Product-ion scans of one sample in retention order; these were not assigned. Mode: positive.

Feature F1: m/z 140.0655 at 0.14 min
**WEAK, below 4%** 126.015	122.968	113.960	96.906	94.929	86.057	83.046	80.995	52.998
**MEDIUM, 4-15%** 97.083	96.921	81.054
**STRONG, 15-50%** 96.077
**VERY STRONG, above 50% of base peak** 140.069

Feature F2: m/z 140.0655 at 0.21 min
**MEDIUM, 4-15%** 140.069	81.053	72.937	57.935	55.936
**STRONG, 15-50%** 112.921	98.081	97.080	96.931	84.929	68.980	53.001
**VERY STRONG, above 50% of base peak** 96.079

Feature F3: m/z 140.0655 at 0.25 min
**WEAK, below 4%** 96.995
**MEDIUM, 4-15%** 123.052	98.074	97.084	80.995	68.983	50.993
**STRONG, 15-50%** 114.944	81.053	70.960	59.071	58.066	56.964	53.036	53.002
**VERY STRONG, above 50% of base peak** 96.078

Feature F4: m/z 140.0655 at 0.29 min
**WEAK, below 4%** 67.934
**MEDIUM, 4-15%** 140.067	113.074	100.930	83.937	81.060	80.995	74.094	71.058	70.958	67.978	57.944
**STRONG, 15-50%** 114.047	97.083	68.048	58.063	52.999
**VERY STRONG, above 50% of base peak** 96.078

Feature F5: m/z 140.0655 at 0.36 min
**WEAK, below 4%** 74.094
**MEDIUM, 4-15%** 140.068	123.055	94.046	86.059	85.037	80.994	70.065	68.048	55.933
**STRONG, 15-50%** 81.054	53.000
**VERY STRONG, above 50% of base peak** 96.078

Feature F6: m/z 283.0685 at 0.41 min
**MEDIUM, 4-15%** 269.055	247.043	227.005	223.022	220.073	193.040
**STRONG, 15-50%** 239.092	221.049	219.048	203.033	130.999
**VERY STRONG, above 50% of base peak** 283.070	219.071	192.050

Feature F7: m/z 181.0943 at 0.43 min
**WEAK, below 4%** 181.090
**MEDIUM, 4-15%** 97.073	84.042	83.067	83.046	82.062	80.048	72.047	68.049	55.052
**STRONG, 15-50%** 125.069	98.059	71.067
**VERY STRONG, above 50% of base peak** 70.065

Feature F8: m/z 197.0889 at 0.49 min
**WEAK, below 4%** 182.973	182.095	172.993	169.034	155.065	153.042	136.992	136.107	125.949	124.074	123.100
**MEDIUM, 4-15%** 169.072	151.008	143.031	141.061	129.061	126.983	84.047	70.064
**STRONG, 15-50%** 115.022
**VERY STRONG, above 50% of base peak** 197.091

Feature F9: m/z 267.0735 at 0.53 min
**MEDIUM, 4-15%** 222.980	204.078	167.992
**STRONG, 15-50%** 250.053	152.914	115.037	86.990	72.081
**VERY STRONG, above 50% of base peak** 203.078	176.057

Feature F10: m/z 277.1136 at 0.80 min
**MEDIUM, 4-15%** 260.091
**STRONG, 15-50%** 261.068	233.037	171.078	147.045	131.078	86.058	75.024
**VERY STRONG, above 50% of base peak** 160.037	137.078	136.076

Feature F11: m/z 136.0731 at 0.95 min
**WEAK, below 4%** 111.098	111.056	96.044	83.057	82.954	82.062	79.049	69.070	56.982
**MEDIUM, 4-15%** 120.052	97.071	94.065	94.027	92.055	83.940	82.981	81.936	80.991	68.049
**STRONG, 15-50%** 119.049	80.047
**VERY STRONG, above 50% of base peak** 136.075	91.054

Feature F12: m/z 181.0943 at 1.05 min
**WEAK, below 4%** 139.094	139.013	136.041	126.044	81.998	72.049	71.034
**MEDIUM, 4-15%** 154.028	153.065	56.024
**STRONG, 15-50%** 84.015	70.036
**VERY STRONG, above 50% of base peak** 125.037

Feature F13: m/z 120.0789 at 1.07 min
**WEAK, below 4%** 92.024
**MEDIUM, 4-15%** 104.025	93.038
**STRONG, 15-50%** 91.024	77.009
**VERY STRONG, above 50% of base peak** 103.022

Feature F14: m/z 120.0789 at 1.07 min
**WEAK, below 4%** 74.992
**MEDIUM, 4-15%** 103.021	78.015	65.012	49.990
**STRONG, 15-50%** 91.022
**VERY STRONG, above 50% of base peak** 77.009	50.997

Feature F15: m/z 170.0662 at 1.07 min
**MEDIUM, 4-15%** 168.043	153.030	128.021	124.029	98.016	87.033	85.011	71.006	68.020	55.023
**STRONG, 15-50%** 152.020	126.007	112.999	91.020	81.027	69.030
**VERY STRONG, above 50% of base peak** 86.029

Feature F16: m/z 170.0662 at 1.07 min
**WEAK, below 4%** 146.023	128.035	125.036	82.030	80.990
**MEDIUM, 4-15%** 153.031	152.023	151.013	113.000	98.016	91.021	87.032	71.006	68.021	58.038
**STRONG, 15-50%** 126.008	69.028	56.996
**VERY STRONG, above 50% of base peak** 86.029

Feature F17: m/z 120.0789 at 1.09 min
**WEAK, below 4%** 50.997
**MEDIUM, 4-15%** 104.024	102.016	93.038	78.011
**STRONG, 15-50%** 91.023	77.009
**VERY STRONG, above 50% of base peak** 103.023

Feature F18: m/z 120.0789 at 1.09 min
**WEAK, below 4%** 105.023	92.025	76.002	62.993
**MEDIUM, 4-15%** 103.021	102.016	94.013	78.015	52.000
**STRONG, 15-50%** 91.022	65.010
**VERY STRONG, above 50% of base peak** 77.009	50.997

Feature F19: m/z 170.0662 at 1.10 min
**WEAK, below 4%** 97.006	79.023	69.024
**MEDIUM, 4-15%** 143.030	129.035	116.014	115.022	98.015	95.999	95.032	80.020	77.013	70.035	69.013	69.003	59.039	56.992	55.002	53.981	52.999
**STRONG, 15-50%** 86.030	58.039
**VERY STRONG, above 50% of base peak** 68.021

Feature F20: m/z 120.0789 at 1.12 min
**WEAK, below 4%** 95.052	95.003	81.040	67.027	54.005
**MEDIUM, 4-15%** 95.043	94.032	93.041	92.017	80.017	79.022	78.010
**STRONG, 15-50%** 104.024	91.023
**VERY STRONG, above 50% of base peak** 103.022	77.009

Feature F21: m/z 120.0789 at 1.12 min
**WEAK, below 4%** 93.023	67.895	62.995	53.012
**MEDIUM, 4-15%** 103.021	91.022	68.951	66.999	51.998
**STRONG, 15-50%** 80.020	65.009
**VERY STRONG, above 50% of base peak** 77.009	50.997

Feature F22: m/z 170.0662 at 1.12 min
**MEDIUM, 4-15%** 168.040	127.016	126.096	74.019
**STRONG, 15-50%** 144.041	126.005	125.031	113.002
**VERY STRONG, above 50% of base peak** 110.971	86.028	85.033	72.053	69.029

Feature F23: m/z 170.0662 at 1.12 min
**WEAK, below 4%** 111.014	98.012
**MEDIUM, 4-15%** 152.021	145.051	145.016	144.003	128.013	125.040	117.040	91.023	71.031	68.020	60.997	58.035	54.989
**STRONG, 15-50%** 153.028	126.097	126.008	71.007	55.026
**VERY STRONG, above 50% of base peak** 86.030

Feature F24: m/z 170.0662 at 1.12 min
**MEDIUM, 4-15%** 116.027	115.019	98.982	89.006	85.007	83.041	67.984	65.013	58.038
**STRONG, 15-50%** 126.055	116.014	98.011	86.031	72.052	71.032	62.994	56.916
**VERY STRONG, above 50% of base peak** 68.021

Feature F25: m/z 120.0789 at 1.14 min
**MEDIUM, 4-15%** 95.052	79.028	77.012
**STRONG, 15-50%** 108.045	93.997	91.024	81.043	74.035
**VERY STRONG, above 50% of base peak** 103.022	92.019	65.010

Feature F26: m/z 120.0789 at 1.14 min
**WEAK, below 4%** 94.034	92.019	74.058	50.998
**MEDIUM, 4-15%** 105.027	102.016	94.008	93.994	79.023	66.996	65.011	56.027	55.028	54.995
**STRONG, 15-50%** 104.026	91.022	78.012
**VERY STRONG, above 50% of base peak** 103.022	77.009

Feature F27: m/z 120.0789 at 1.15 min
**MEDIUM, 4-15%** 103.027	94.010	93.024	78.011	52.000	49.990
**STRONG, 15-50%** 91.021	67.002	65.010
**VERY STRONG, above 50% of base peak** 77.008	50.996

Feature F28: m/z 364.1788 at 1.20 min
**WEAK, below 4%** 347.158	319.967	292.145	284.919	277.803	275.003	274.063	267.125	267.086	266.127	265.151	233.118	225.116	219.140	217.090	217.062	208.098	205.087	197.050	170.070	157.076	106.026	72.079
**MEDIUM, 4-15%** 346.176	292.179	252.100	247.104	233.087	219.105	154.082
**STRONG, 15-50%** 265.115	251.097	140.068
**VERY STRONG, above 50% of base peak** 364.182

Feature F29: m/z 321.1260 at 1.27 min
**WEAK, below 4%** 305.111	303.142	292.057	245.155	233.109	222.096	183.103	164.062	132.098	113.020
**MEDIUM, 4-15%** 246.082	226.108	220.123	212.084	197.051	187.051	149.067	86.094	72.079
**VERY STRONG, above 50% of base peak** 321.128

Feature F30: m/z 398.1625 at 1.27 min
**WEAK, below 4%** 383.216	382.207	381.147	371.228	369.226	366.069	361.704	354.217	354.057	315.027	299.093	281.085	269.128	267.090	253.089	210.117	190.012	178.962	117.039	113.035	87.099	56.046
**MEDIUM, 4-15%** 381.226	381.203	381.109	353.218	300.092	268.127	189.121	188.064	143.118	140.064
**STRONG, 15-50%** 211.103	132.101	86.095
**VERY STRONG, above 50% of base peak** 398.167

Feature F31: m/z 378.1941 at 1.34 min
**WEAK, below 4%** 320.135	279.096	265.775	224.090	86.107
**MEDIUM, 4-15%** 361.119	353.162	291.169	282.110	281.106	251.155	248.111	248.075	238.113	232.036	166.097	156.084	152.029	148.069	70.064
**STRONG, 15-50%** 332.053	267.091	266.122	247.099	221.122	154.080	86.094
**VERY STRONG, above 50% of base peak** 265.113

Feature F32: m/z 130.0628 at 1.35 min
**WEAK, below 4%** 117.053	103.059	62.928
**MEDIUM, 4-15%** 115.054	91.052	90.050	75.020	72.077	69.068	68.966	57.057	56.965
**STRONG, 15-50%** 51.021
**VERY STRONG, above 50% of base peak** 77.038	58.063

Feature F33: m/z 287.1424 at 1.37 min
**MEDIUM, 4-15%** 189.057	133.066	114.089	68.060
**STRONG, 15-50%** 143.113
**VERY STRONG, above 50% of base peak** 287.146

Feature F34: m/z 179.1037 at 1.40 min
**WEAK, below 4%** 115.050
**MEDIUM, 4-15%** 152.055	131.041	117.069	108.054	93.064	70.024	66.044
**STRONG, 15-50%** 128.056	110.077	105.064	103.047	80.042	79.054	70.060	69.055	55.049	54.031	51.018
**VERY STRONG, above 50% of base peak** 91.049	77.036	65.036

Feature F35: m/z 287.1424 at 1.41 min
**WEAK, below 4%** 262.139	257.922	251.169	230.068	189.059	189.024	171.096	114.047	72.078
**MEDIUM, 4-15%** 241.150	194.117	127.104	120.074	99.076
**VERY STRONG, above 50% of base peak** 287.139

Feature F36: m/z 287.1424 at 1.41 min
**MEDIUM, 4-15%** 259.078	159.074	120.074	77.035
**STRONG, 15-50%** 208.108	180.076	145.086	117.005	113.012	58.034
**VERY STRONG, above 50% of base peak** 85.011	55.012

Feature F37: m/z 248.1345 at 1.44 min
**WEAK, below 4%** 221.123	221.073	209.147	207.151	201.070	179.054	177.127	167.027	152.110	107.068
**MEDIUM, 4-15%** 233.072	231.112	229.072	220.142	220.040	206.077	205.190	192.107	179.078	177.087	175.108	136.071	136.042	89.057	72.078	71.046
**VERY STRONG, above 50% of base peak** 248.137

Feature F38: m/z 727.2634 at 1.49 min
**WEAK, below 4%** 712.970	710.280	709.414	709.261	623.322	519.214	465.175	432.321	419.217	302.102
**MEDIUM, 4-15%** 712.276	682.258	565.217	437.168	426.155	386.209	303.124	246.110	245.088	217.101	91.049
**STRONG, 15-50%** 681.271
**VERY STRONG, above 50% of base peak** 727.260

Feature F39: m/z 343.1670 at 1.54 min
**MEDIUM, 4-15%** 299.152	298.988	247.102	101.068
**STRONG, 15-50%** 326.191	326.135	318.174	299.076	261.147	255.141	246.185	243.099	228.143	212.148	198.057	189.090	179.103	174.148	170.023	141.093	105.056
**VERY STRONG, above 50% of base peak** 257.006	226.113	70.065

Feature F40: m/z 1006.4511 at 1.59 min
**WEAK, below 4%** 1003.852	1001.161	991.364	990.128	988.408	977.276	955.490	898.364	864.316	846.326	765.334	727.288	640.715	599.494	552.605	246.103	149.110
**MEDIUM, 4-15%** 973.229	904.178	707.387
**VERY STRONG, above 50% of base peak** 1006.462

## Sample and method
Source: Antarctic bacteria
Mass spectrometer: Agilent QTOF
Medium: CGA
Treatment: sodium nitroprusside (SNP)
Data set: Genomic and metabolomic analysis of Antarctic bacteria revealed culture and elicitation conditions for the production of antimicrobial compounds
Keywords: Metabolome, Antarctic, Bacteria
MassIVE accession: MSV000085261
